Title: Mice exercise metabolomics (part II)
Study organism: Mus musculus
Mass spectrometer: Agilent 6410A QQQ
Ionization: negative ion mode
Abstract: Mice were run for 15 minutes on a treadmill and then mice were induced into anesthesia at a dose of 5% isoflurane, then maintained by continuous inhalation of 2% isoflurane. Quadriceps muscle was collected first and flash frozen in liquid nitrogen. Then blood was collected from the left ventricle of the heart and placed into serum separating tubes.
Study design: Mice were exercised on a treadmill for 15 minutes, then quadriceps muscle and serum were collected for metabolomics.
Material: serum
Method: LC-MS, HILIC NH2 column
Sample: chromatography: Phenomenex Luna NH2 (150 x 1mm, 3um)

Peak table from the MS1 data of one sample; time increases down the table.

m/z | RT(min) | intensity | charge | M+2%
171.104 | 12.46 | 6.6e2 | - | -
314.908 | 12.48 | 7.4e2 | - | -
288.072 | 12.50 | 9.4e2 | - | -
208.071 | 12.51 | 9.3e2 | - | -
417.070 | 12.51 | 6.7e2 | - | -
172.832 | 12.53 | 1.3e3 | - | -
250.984 | 12.53 | 1.2e3 | - | -
132.872 | 12.53 | 9.0e2 | - | -
331.110 | 12.55 | 1.1e3 | - | -
288.068 | 12.55 | 9.4e2 | - | -
317.096 | 12.55 | 8.0e2 | - | -
227.202 | 12.55 | 7.7e2 | - | -
489.281 | 12.55 | 7.5e2 | - | -
326.024 | 12.55 | 7.2e2 | - | -
136.893 | 12.56 | 1.5e3 | - | -
174.957 | 12.56 | 1.2e3 | - | -
212.932 | 12.56 | 8.2e2 | - | -
250.042 | 12.56 | 8.1e2 | - | -
209.065 | 12.56 | 8.0e2 | - | -
171.137 | 12.60 | 1.2e3 | - | -
161.841 | 12.61 | 1.0e3 | - | -
121.030 | 12.61 | 7.6e2 | - | -
161.845 | 12.63 | 1.1e3 | - | -
256.240 | 12.63 | 8.5e2 | - | -
290.911 | 12.63 | 7.3e2 | - | -
234.922 | 12.65 | 2.2e3 | - | -
193.056 | 12.65 | 1.2e3 | - | -
256.236 | 12.65 | 9.3e2 | - | -
289.913 | 12.66 | 7.7e2 | - | -
169.835 | 12.66 | 6.9e2 | - | -
330.082 | 12.68 | 1.1e3 | - | -
195.034 | 12.68 | 1.1e3 | - | -
347.096 | 12.68 | 8.6e2 | - | -
472.248 | 12.68 | 6.9e2 | - | -
388.131 | 12.68 | 6.6e2 | - | -
329.095 | 12.70 | 7.9e2 | - | -
339.035 | 12.71 | 1.7e3 | - | -
339.033 | 12.73 | 1.5e3 | - | -
336.895 | 12.73 | 1.2e3 | - | -
196.903 | 12.73 | 1.1e3 | - | -
276.054 | 12.73 | 9.6e2 | - | -
289.909 | 12.73 | 7.3e2 | - | -
257.821 | 12.73 | 7.3e2 | - | -
276.051 | 12.75 | 9.6e2 | - | -
705.992 | 12.76 | 6.7e2 | - | -
161.843 | 12.78 | 1.3e3 | - | -
250.983 | 12.78 | 1.1e3 | - | -
143.109 | 12.80 | 1.6e3 | - | -
331.103 | 12.80 | 1.1e3 | - | -
470.258 | 12.80 | 1.1e3 | - | -
212.934 | 12.80 | 1.0e3 | - | -
314.907 | 12.80 | 7.4e2 | - | -
388.135 | 12.80 | 7.1e2 | - | -
255.824 | 12.80 | 6.6e2 | - | -
311.910 | 12.83 | 8.3e2 | - | -
327.017 | 12.86 | 1.2e3 | - | -
252.979 | 12.86 | 6.9e2 | - | -
258.922 | 12.88 | 2.1e3 | - | -
208.073 | 12.88 | 7.2e2 | - | -
174.958 | 12.90 | 1.3e3 | - | -
364.893 | 12.93 | 1.4e3 | - | -
256.241 | 12.93 | 9.4e2 | - | -
248.047 | 12.95 | 1.5e3 | - | -
176.047 | 12.95 | 1.1e3 | - | -
168.838 | 12.95 | 1.1e3 | - | -
271.161 | 12.95 | 8.2e2 | - | -
121.032 | 12.96 | 8.8e2 | - | -
417.073 | 12.96 | 7.7e2 | - | -
176.984 | 12.96 | 7.0e2 | - | -
132.870 | 12.98 | 1.1e3 | - | -
331.107 | 12.98 | 9.7e2 | - | -
201.802 | 13.00 | 7.7e2 | - | -
130.994 | 13.00 | 7.5e2 | - | -
209.068 | 13.00 | 7.0e2 | - | -
253.019 | 13.01 | 6.6e2 | - | -
285.104 | 13.03 | 1.3e3 | - | -
330.922 | 13.05 | 1.4e3 | - | -
195.034 | 13.05 | 1.0e3 | - | -
159.847 | 13.08 | 1.8e3 | - | -
211.938 | 13.08 | 8.4e2 | - | -
136.893 | 13.10 | 1.6e3 | - | -
366.887 | 13.10 | 8.8e2 | - | -
270.939 | 13.10 | 6.9e2 | - | -
208.078 | 13.10 | 6.6e2 | - | -
195.035 | 13.11 | 1.0e3 | - | -
177.036 | 13.11 | 6.6e2 | - | -
327.020 | 13.15 | 1.2e3 | - | -
330.978 | 13.15 | 8.2e2 | - | -
208.073 | 13.16 | 7.5e2 | - | -
326.025 | 13.16 | 7.0e2 | - | -
194.908 | 13.18 | 1.9e3 | - | -
314.907 | 13.21 | 1.1e3 | - | -
196.905 | 13.23 | 1.4e3 | - | -
316.062 | 13.25 | 7.0e2 | - | -
219.845 | 13.25 | 6.7e2 | - | -
209.935 | 13.26 | 1.9e3 | - | -
488.281 | 13.26 | 6.7e2 | - | -
136.891 | 13.28 | 1.1e3 | - | -
470.255 | 13.28 | 8.7e2 | - | -
635.356 | 13.28 | 8.3e2 | - | -
312.909 | 13.30 | 2.0e3 | - | -
271.156 | 13.30 | 9.0e2 | - | -
263.054 | 13.30 | 7.3e2 | - | -
288.069 | 13.30 | 7.1e2 | - | -
268.903 | 13.31 | 1.3e3 | - | -
366.888 | 13.31 | 1.1e3 | - | -
172.833 | 13.33 | 1.3e3 | - | -
250.981 | 13.35 | 1.3e3 | - | -
272.886 | 13.36 | 8.6e2 | - | -
489.280 | 13.38 | 1.1e3 | - | -
330.922 | 13.40 | 1.3e3 | - | -
173.959 | 13.40 | 1.2e3 | - | -
285.103 | 13.41 | 1.4e3 | - | -
255.823 | 13.41 | 8.7e2 | - | -
270.940 | 13.41 | 6.9e2 | - | -
274.879 | 13.41 | 6.6e2 | - | -
487.284 | 13.45 | 1.5e3 | - | -
214.916 | 13.45 | 1.4e3 | - | -
248.047 | 13.45 | 1.2e3 | - | -
314.911 | 13.45 | 7.1e2 | - | -
157.126 | 13.48 | 2.2e3 | - | -
339.039 | 13.50 | 1.3e3 | - | -
136.894 | 13.50 | 1.2e3 | - | -
327.018 | 13.50 | 1.0e3 | - | -
345.096 | 13.50 | 1.0e3 | - | -
199.173 | 13.50 | 7.4e2 | - | -
174.063 | 13.50 | 7.2e2 | - | -
276.053 | 13.50 | 6.7e2 | - | -
209.067 | 13.51 | 7.0e2 | - | -
209.938 | 13.53 | 1.9e3 | - | -
635.361 | 13.53 | 9.0e2 | - | -
129.095 | 13.53 | 8.3e2 | - | -
212.933 | 13.56 | 1.2e3 | - | -
261.059 | 13.58 | 1.6e3 | - | -
345.090 | 13.58 | 1.2e3 | - | -
470.253 | 13.60 | 7.5e2 | - | -
297.825 | 13.60 | 6.7e2 | - | -
487.282 | 13.61 | 1.5e3 | - | -
366.886 | 13.61 | 1.1e3 | - | -
257.822 | 13.61 | 7.4e2 | - | -
274.053 | 13.63 | 1.7e3 | - | -
312.907 | 13.66 | 2.2e3 | - | -
339.036 | 13.66 | 1.4e3 | - | -
327.016 | 13.66 | 9.6e2 | - | -
174.833 | 13.66 | 7.1e2 | - | -
257.928 | 13.66 | 7.1e2 | - | -
255.823 | 13.68 | 9.9e2 | - | -
157.125 | 13.70 | 2.2e3 | - | -
290.909 | 13.70 | 1.2e3 | - | -
503.275 | 13.70 | 1.1e3 | - | -
233.045 | 13.71 | 7.2e2 | - | -
256.237 | 13.75 | 1.0e3 | - | -
285.099 | 13.75 | 9.4e2 | - | -
248.048 | 13.75 | 8.4e2 | - | -
330.922 | 13.76 | 1.2e3 | - | -
255.827 | 13.76 | 1.0e3 | - | -
297.823 | 13.76 | 8.1e2 | - | -
176.049 | 13.78 | 1.2e3 | - | -
209.073 | 13.78 | 6.9e2 | - | -
136.892 | 13.80 | 1.2e3 | - | -
180.992 | 13.80 | 6.6e2 | - | -
143.109 | 13.81 | 1.1e3 | - | -
470.254 | 13.81 | 6.9e2 | - | -
341.036 | 13.83 | 7.9e2 | - | -
172.833 | 13.86 | 1.2e3 | - | -
201.804 | 13.88 | 7.6e2 | - | -
136.895 | 13.90 | 1.5e3 | - | -
487.288 | 13.90 | 1.4e3 | - | -
172.837 | 13.90 | 9.4e2 | - | -
311.911 | 13.90 | 8.3e2 | - | -
488.282 | 13.90 | 6.9e2 | - | -
290.914 | 13.91 | 8.3e2 | - | -
209.070 | 13.91 | 8.2e2 | - | -
235.928 | 13.91 | 6.8e2 | - | -
161.845 | 13.93 | 1.3e3 | - | -
259.925 | 13.93 | 6.8e2 | - | -
417.077 | 13.95 | 7.0e2 | - | -
270.899 | 13.96 | 7.3e2 | - | -
174.956 | 13.98 | 1.9e3 | - | -
290.909 | 13.98 | 1.0e3 | - | -
270.937 | 13.98 | 7.6e2 | - | -
174.958 | 14.00 | 1.6e3 | - | -
256.239 | 14.01 | 1.2e3 | - | -
352.859 | 14.01 | 7.6e2 | - | -
248.047 | 14.03 | 1.1e3 | - | -
433.297 | 14.05 | 1.2e3 | - | -
292.893 | 14.06 | 2.2e3 | - | -
208.073 | 14.06 | 7.6e2 | - | -
312.908 | 14.08 | 2.1e3 | 1 | -
271.159 | 14.10 | 8.1e2 | - | -
274.053 | 14.11 | 1.2e3 | - | -
172.835 | 14.11 | 1.2e3 | - | -
299.820 | 14.11 | 7.0e2 | - | -
327.022 | 14.13 | 8.0e2 | - | -
250.983 | 14.15 | 1.1e3 | - | -
164.837 | 14.15 | 1.1e3 | - | -
129.093 | 14.15 | 6.8e2 | - | -
143.108 | 14.16 | 1.3e3 | - | -
461.276 | 14.16 | 8.3e2 | - | -
199.171 | 14.16 | 6.7e2 | - | -
285.095 | 14.20 | 7.9e2 | - | -
172.834 | 14.23 | 1.4e3 | - | -
290.908 | 14.23 | 1.0e3 | - | -
310.907 | 14.26 | 1.6e3 | - | -
470.256 | 14.26 | 7.0e2 | - | -
581.370 | 14.26 | 6.8e2 | - | -
212.932 | 14.28 | 8.7e2 | - | -
195.034 | 14.28 | 8.3e2 | - | -
271.162 | 14.28 | 7.6e2 | - | -
121.031 | 14.28 | 6.6e2 | - | -
635.355 | 14.30 | 9.3e2 | - | -
290.913 | 14.31 | 8.7e2 | - | -
211.938 | 14.31 | 7.8e2 | - | -
141.021 | 14.33 | 7.3e2 | - | -
503.279 | 14.35 | 1.3e3 | - | -
337.899 | 14.35 | 7.4e2 | - | -
314.908 | 14.36 | 1.1e3 | - | -
997.015 | 14.36 | 1.1e3 | - | -
313.909 | 14.36 | 8.1e2 | - | -
174.960 | 14.38 | 1.4e3 | - | -
327.017 | 14.38 | 9.1e2 | - | -
171.143 | 14.38 | 8.9e2 | - | -
248.049 | 14.38 | 8.3e2 | - | -
270.904 | 14.40 | 9.1e2 | - | -
352.860 | 14.40 | 6.7e2 | - | -
289.911 | 14.41 | 1.2e3 | - | -
283.269 | 14.43 | 2.1e3 | - | -
209.939 | 14.43 | 1.9e3 | - | -
958.973 | 14.43 | 1.5e3 | - | -
274.057 | 14.43 | 9.6e2 | - | -
327.021 | 14.43 | 7.3e2 | - | -
334.146 | 14.43 | 7.2e2 | - | -
235.184 | 14.43 | 7.0e2 | - | -
310.904 | 14.45 | 1.6e3 | - | -
170.838 | 14.46 | 1.3e3 | - | -
211.934 | 14.46 | 1.2e3 | - | -
195.038 | 14.46 | 1.0e3 | - | -
214.916 | 14.48 | 1.6e3 | - | -
115.079 | 14.48 | 1.1e3 | - | -
332.916 | 14.48 | 7.6e2 | - | -
313.914 | 14.50 | 7.5e2 | - | -
201.805 | 14.50 | 7.4e2 | - | -
366.889 | 14.51 | 1.4e3 | - | -
176.048 | 14.51 | 1.1e3 | - | -
129.096 | 14.51 | 7.2e2 | - | -
199.172 | 14.51 | 6.8e2 | - | -
136.938 | 14.53 | 1.6e3 | - | -
198.956 | 14.53 | 1.0e3 | - | -
433.294 | 14.53 | 1.0e3 | - | -
143.111 | 14.55 | 1.1e3 | - | -
170.835 | 14.55 | 1.0e3 | - | -
311.911 | 14.55 | 1.0e3 | - | -
336.903 | 14.56 | 2.1e3 | - | -
164.837 | 14.56 | 1.0e3 | - | -
271.160 | 14.56 | 6.6e2 | - | -
513.297 | 14.56 | 6.6e2 | - | -
250.983 | 14.58 | 1.0e3 | - | -
211.937 | 14.60 | 1.0e3 | - | -
230.989 | 14.60 | 7.3e2 | - | -
270.898 | 14.61 | 9.8e2 | - | -
501.265 | 14.61 | 9.3e2 | - | -
168.839 | 14.61 | 9.0e2 | - | -
141.017 | 14.61 | 7.2e2 | - | -
270.940 | 14.63 | 8.0e2 | - | -
635.358 | 14.65 | 1.0e3 | - | -
195.906 | 14.65 | 8.0e2 | - | -
299.821 | 14.66 | 7.7e2 | - | -
209.937 | 14.68 | 2.2e3 | - | -
433.301 | 14.70 | 1.0e3 | - | -
212.931 | 14.70 | 9.4e2 | - | -
330.921 | 14.71 | 1.2e3 | - | -
219.848 | 14.71 | 7.6e2 | - | -
366.887 | 14.73 | 1.4e3 | - | -
290.907 | 14.73 | 1.0e3 | - | -
195.905 | 14.73 | 7.9e2 | - | -
199.171 | 14.73 | 6.7e2 | - | -
250.983 | 14.75 | 8.8e2 | - | -
195.032 | 14.76 | 7.8e2 | - | -
489.281 | 14.78 | 1.4e3 | - | -
461.278 | 14.80 | 1.0e3 | - | -
256.239 | 14.81 | 1.1e3 | - | -
880.020 | 14.81 | 9.1e2 | - | -
705.993 | 14.81 | 7.6e2 | - | -
176.897 | 14.81 | 6.7e2 | - | -
336.900 | 14.83 | 2.2e3 | - | -
173.960 | 14.83 | 1.3e3 | - | -
143.110 | 14.83 | 1.2e3 | - | -
211.933 | 14.83 | 1.1e3 | - | -
161.844 | 14.85 | 1.6e3 | - | -
806.989 | 14.85 | 8.9e2 | - | -
248.045 | 14.85 | 8.4e2 | - | -
982.997 | 14.86 | 1.7e3 | - | -
121.032 | 14.86 | 1.1e3 | - | -
115.076 | 14.86 | 9.8e2 | - | -
274.882 | 14.86 | 8.0e2 | - | -
257.925 | 14.86 | 7.9e2 | - | -
198.952 | 14.88 | 8.7e2 | - | -
193.059 | 14.90 | 7.1e2 | - | -
289.915 | 14.91 | 1.2e3 | - | -
503.276 | 14.91 | 1.2e3 | - | -
168.838 | 14.91 | 9.7e2 | - | -
396.865 | 14.91 | 8.1e2 | - | -
195.908 | 14.93 | 7.9e2 | - | -
463.275 | 14.93 | 7.2e2 | - | -
157.127 | 14.95 | 1.7e3 | - | -
171.143 | 14.95 | 1.2e3 | - | -
270.939 | 14.95 | 9.7e2 | - | -
330.921 | 14.96 | 1.3e3 | - | -
132.871 | 14.96 | 1.1e3 | - | -
255.825 | 15.00 | 1.1e3 | - | -
488.285 | 15.03 | 8.4e2 | - | -
219.848 | 15.03 | 6.7e2 | - | -
211.936 | 15.05 | 9.9e2 | - | -
195.039 | 15.05 | 9.1e2 | - | -
327.020 | 15.05 | 7.0e2 | - | -
272.887 | 15.06 | 1.9e3 | 1 | -
396.870 | 15.06 | 9.3e2 | - | -
311.910 | 15.06 | 8.9e2 | - | -
366.890 | 15.08 | 1.4e3 | - | -
164.839 | 15.08 | 1.1e3 | - | -
461.275 | 15.08 | 1.0e3 | - | -
214.918 | 15.10 | 1.7e3 | - | -
501.263 | 15.10 | 6.9e2 | - | -
332.919 | 15.11 | 8.4e2 | - | -
339.036 | 15.14 | 1.0e3 | - | -
129.092 | 15.14 | 6.8e2 | - | -
310.905 | 15.16 | 2.0e3 | - | -
503.273 | 15.16 | 1.2e3 | - | -
299.825 | 15.16 | 7.3e2 | - | -
285.099 | 15.16 | 7.2e2 | - | -
176.049 | 15.18 | 1.1e3 | - | -
201.806 | 15.18 | 7.8e2 | - | -
115.080 | 15.19 | 1.2e3 | - | -
257.929 | 15.19 | 8.5e2 | - | -
470.260 | 15.19 | 6.6e2 | - | -
290.910 | 15.21 | 1.1e3 | - | -
170.836 | 15.21 | 9.6e2 | - | -
311.916 | 15.21 | 8.1e2 | - | -
515.286 | 15.21 | 7.1e2 | - | -
261.059 | 15.23 | 9.6e2 | - | -
172.836 | 15.23 | 9.3e2 | - | -
285.105 | 15.23 | 8.8e2 | - | -
365.891 | 15.23 | 8.6e2 | - | -
335.905 | 15.23 | 8.2e2 | - | -
339.042 | 15.23 | 6.8e2 | - | -
487.285 | 15.24 | 2.0e3 | - | -
208.074 | 15.24 | 6.7e2 | - | -
257.825 | 15.26 | 1.1e3 | - | -
501.269 | 15.26 | 7.4e2 | - | -
505.281 | 15.26 | 6.6e2 | - | -
157.127 | 15.28 | 2.0e3 | - | -
503.280 | 15.28 | 1.0e3 | - | -
293.894 | 15.28 | 6.6e2 | - | -
306.078 | 15.29 | 1.5e3 | - | -
352.861 | 15.29 | 7.7e2 | - | -
177.045 | 15.29 | 6.6e2 | - | -
289.912 | 15.31 | 1.3e3 | - | -
270.942 | 15.31 | 1.1e3 | - | -
274.885 | 15.31 | 8.5e2 | - | -
306.081 | 15.33 | 1.9e3 | - | -
212.934 | 15.33 | 1.2e3 | - | -
297.824 | 15.33 | 1.0e3 | - | -
335.908 | 15.33 | 7.2e2 | - | -
338.899 | 15.33 | 6.9e2 | - | -
501.264 | 15.33 | 6.7e2 | - | -
314.909 | 15.34 | 1.4e3 | - | -
339.037 | 15.34 | 1.0e3 | - | -
257.925 | 15.34 | 1.0e3 | - | -
268.906 | 15.36 | 1.6e3 | - | -
132.874 | 15.36 | 8.2e2 | - | -
272.887 | 15.38 | 1.7e3 | - | -
173.960 | 15.38 | 1.0e3 | - | -
330.919 | 15.39 | 1.3e3 | - | -
129.095 | 15.39 | 7.4e2 | - | -
332.917 | 15.39 | 6.8e2 | - | -
196.906 | 15.43 | 1.6e3 | - | -
136.892 | 15.43 | 1.1e3 | - | -
271.161 | 15.43 | 7.8e2 | - | -
198.958 | 15.43 | 7.7e2 | - | -
268.903 | 15.46 | 1.6e3 | - | -
503.277 | 15.46 | 1.2e3 | - | -
257.821 | 15.46 | 1.2e3 | - | -
255.824 | 15.46 | 1.1e3 | - | -
396.864 | 15.46 | 1.1e3 | - | -
195.035 | 15.46 | 9.8e2 | - | -
136.896 | 15.58 | 1.4e3 | - | -
337.901 | 15.59 | 8.9e2 | - | -
366.890 | 15.61 | 1.5e3 | - | -
343.220 | 15.61 | 9.4e2 | - | -
351.190 | 15.61 | 8.4e2 | - | -
136.939 | 15.63 | 1.7e3 | - | -
310.907 | 15.63 | 1.7e3 | - | -
196.910 | 15.63 | 1.3e3 | - | -
982.994 | 15.63 | 1.3e3 | 1 | -
289.912 | 15.63 | 1.2e3 | - | -
489.279 | 15.63 | 1.2e3 | - | -
330.978 | 15.63 | 6.6e2 | - | -
143.114 | 15.64 | 9.7e2 | - | -
270.901 | 15.64 | 7.8e2 | - | -
274.057 | 15.64 | 6.9e2 | - | -
